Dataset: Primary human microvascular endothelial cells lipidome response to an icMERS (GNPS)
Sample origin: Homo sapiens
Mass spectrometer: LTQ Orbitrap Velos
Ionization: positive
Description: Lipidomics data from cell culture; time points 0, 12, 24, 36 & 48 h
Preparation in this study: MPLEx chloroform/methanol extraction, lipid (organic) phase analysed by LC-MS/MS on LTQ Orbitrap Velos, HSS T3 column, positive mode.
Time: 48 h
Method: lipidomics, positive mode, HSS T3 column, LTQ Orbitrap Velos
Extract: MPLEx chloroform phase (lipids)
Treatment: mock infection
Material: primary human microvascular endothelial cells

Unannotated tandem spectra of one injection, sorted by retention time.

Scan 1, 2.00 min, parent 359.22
341.3391 100%, 314.2634 40%, 315.0804 26%
313.1082 25%, 295.2438 23%, 299.0855 23%
271.2689 22%, 285.0681 19%, 213.1931 18%
331.2829 16%

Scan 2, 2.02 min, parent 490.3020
472.9049 100%, 446.4701 72%, 241.0335 50%
361.1140 49%, 455.0707 45%, 393.1753 40%
421.7111 40%, 403.7479 38%, 386.2825 37%
429.2719 36%

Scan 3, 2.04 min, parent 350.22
332.1630 100%, 276.2455 42%, 315.1224 33%
304.9701 28%, 268.9755 26%, 99.0247 23%
286.9677 23%, 333.1845 23%, 155.1078 22%
322.3304 17%

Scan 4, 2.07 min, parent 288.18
106.0934 100%, 271.1452 74%, 123.1383 20%
270.0953 12%, 111.1007 11%, 225.1947 11%
243.1434 10%, 253.2079 10%, 127.0883 7%
233.2191 6%

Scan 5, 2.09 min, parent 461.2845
445.2705 100%, 399.3531 29%, 444.3828 29%
427.3289 26%, 417.4047 15%, 113.0121 12%
123.1083 11%, 418.9904 9%, 381.2411 8%
157.0959 6%

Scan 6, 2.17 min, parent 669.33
295.3658 100%, 652.3950 84%, 651.5306 26%
539.3745 17%, 340.0901 17%, 393.1532 11%
484.4040 11%, 381.3471 10%, 608.7855 10%
583.7345 10%

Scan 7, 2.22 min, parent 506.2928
489.1831 100%, 488.2295 48%, 461.5257 38%
443.3070 38%, 471.1890 33%, 432.3326 22%
169.1577 20%, 425.2738 18%, 165.1869 17%
448.3784 17%

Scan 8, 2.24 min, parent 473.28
417.2665 100%, 456.1595 31%, 455.0806 25%
361.2800 8%, 211.1589 8%, 343.2948 7%
369.3774 7%, 383.0988 7%, 438.3521 7%
429.0916 6%

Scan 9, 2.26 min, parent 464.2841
447.3221 100%, 446.1492 59%, 419.1528 43%
334.3615 23%, 429.2081 23%, 274.2929 18%
401.1860 18%, 141.0731 16%, 99.1132 14%
428.1658 13%

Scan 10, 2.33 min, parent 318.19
301.2046 100%, 99.0873 27%, 157.0699 26%
97.0366 20%, 273.2914 19%, 300.2109 15%
95.1259 14%, 111.0433 12%, 283.1757 12%
125.0533 11%

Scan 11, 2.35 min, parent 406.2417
388.2843 100%, 389.2295 89%, 276.2550 78%
361.2785 53%, 343.2042 46%, 219.1591 26%
109.1121 22%, 99.1009 16%, 303.2870 15%
286.3492 15%

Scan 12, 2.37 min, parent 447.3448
289.1516 100%, 141.1835 93%, 307.2090 46%
429.2773 16%, 431.1706 12%, 430.2571 11%
149.0164 10%, 401.2943 6%, 83.1049 5%
384.1958 5%

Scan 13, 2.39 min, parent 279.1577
205.1601 100%, 261.1146 27%, 149.0775 19%
219.2245 6%, 243.1818 4%, 167.1865 4%
235.0113 4%, 193.2292 3%, 165.1967 2%
181.1537 2%

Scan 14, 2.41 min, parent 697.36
323.3785 100%, 680.5169 57%, 679.7760 35%
340.0423 28%, 305.1509 17%, 512.5391 10%
335.1813 8%, 493.2312 7%, 498.3278 7%
169.1753 7%

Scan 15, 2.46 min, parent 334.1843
316.3235 100%, 317.1423 56%, 171.0204 55%
109.0577 34%, 169.1647 34%, 167.1204 22%
289.2298 21%, 97.0263 20%, 100.9806 18%
311.0617 16%

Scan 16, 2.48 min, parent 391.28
149.0058 100%, 279.1037 86%, 113.1397 37%
261.0963 26%, 373.2076 22%, 166.9931 20%
391.2802 13%, 374.2230 10%, 333.3107 6%
356.2454 5%

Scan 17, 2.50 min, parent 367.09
308.9964 100%, 340.1592 39%, 349.1708 38%
306.8562 13%, 331.1664 7%, 277.2525 5%
279.2019 4%, 179.0670 4%, 293.1992 4%
323.0017 4%

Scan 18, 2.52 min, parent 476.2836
459.2798 100%, 441.2613 43%, 413.1044 35%
431.3205 21%, 346.3510 19%, 458.1555 14%
416.4031 10%, 113.1040 9%, 420.1750 7%
153.1824 7%

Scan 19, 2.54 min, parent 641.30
624.3705 100%, 623.2051 35%, 481.4096 17%
567.3757 17%, 340.0962 16%, 479.2687 9%
633.1677 8%, 284.9494 8%, 307.1177 7%
544.1130 7%

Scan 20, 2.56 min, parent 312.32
294.9764 100%, 294.2003 74%, 284.2969 46%
266.2789 31%, 253.1710 29%, 183.1986 23%
267.3169 23%, 271.1186 21%, 270.1061 21%
285.1981 20%

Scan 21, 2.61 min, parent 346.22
329.1471 100%, 301.2197 32%, 328.2542 31%
97.1030 18%, 310.3152 10%, 271.2367 10%
113.1218 9%, 151.1261 7%, 258.1495 7%
123.1593 7%

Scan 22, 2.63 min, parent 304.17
287.2195 100%, 286.1389 30%, 241.1834 17%
101.0759 10%, 97.0908 9%, 151.1749 8%
259.2205 7%, 159.1096 6%, 173.1314 6%
99.1315 5%

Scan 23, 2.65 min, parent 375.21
357.3020 100%, 358.2590 72%, 255.0338 24%
274.0942 18%, 330.3740 15%, 296.0374 14%
339.0562 13%, 171.1579 12%, 179.1322 11%
347.6654 11%

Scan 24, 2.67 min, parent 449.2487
432.2783 100%, 433.1769 70%, 442.4315 47%
441.7095 25%, 405.3016 24%, 387.1811 21%
415.3540 18%, 113.0392 18%, 438.9906 16%
123.0535 16%

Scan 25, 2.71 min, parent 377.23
359.2118 100%, 368.3567 62%, 360.1942 45%
331.2395 20%, 369.3104 16%, 221.2282 10%
341.3357 9%, 342.1932 7%, 345.2331 7%
299.2929 7%

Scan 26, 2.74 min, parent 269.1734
209.1526 100%, 165.1629 73%, 269.1732 60%
109.1005 39%, 163.1473 39%, 251.1629 33%
123.1162 29%, 153.0902 26%, 233.1525 25%
205.1577 24%

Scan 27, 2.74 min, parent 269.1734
251.1570 100%, 233.1671 34%, 205.2009 16%
209.2007 14%, 223.2044 12%, 207.1913 8%
189.1846 7%, 181.1450 5%, 179.1940 5%
151.1924 4%

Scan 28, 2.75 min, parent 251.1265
233.1165 100%, 205.1216 66%, 149.0592 40%
241.9869 4%, 251.1241 2%

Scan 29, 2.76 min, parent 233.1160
149.0591 100%, 205.1214 92%, 233.1165 19%
121.0278 8%, 177.0903 3%

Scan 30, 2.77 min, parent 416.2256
216.1243 100%, 202.1265 81%, 123.1464 11%
284.1821 8%, 298.1974 6%, 399.2498 5%
398.2682 4%, 371.2072 4%, 176.1378 3%
242.1799 2%
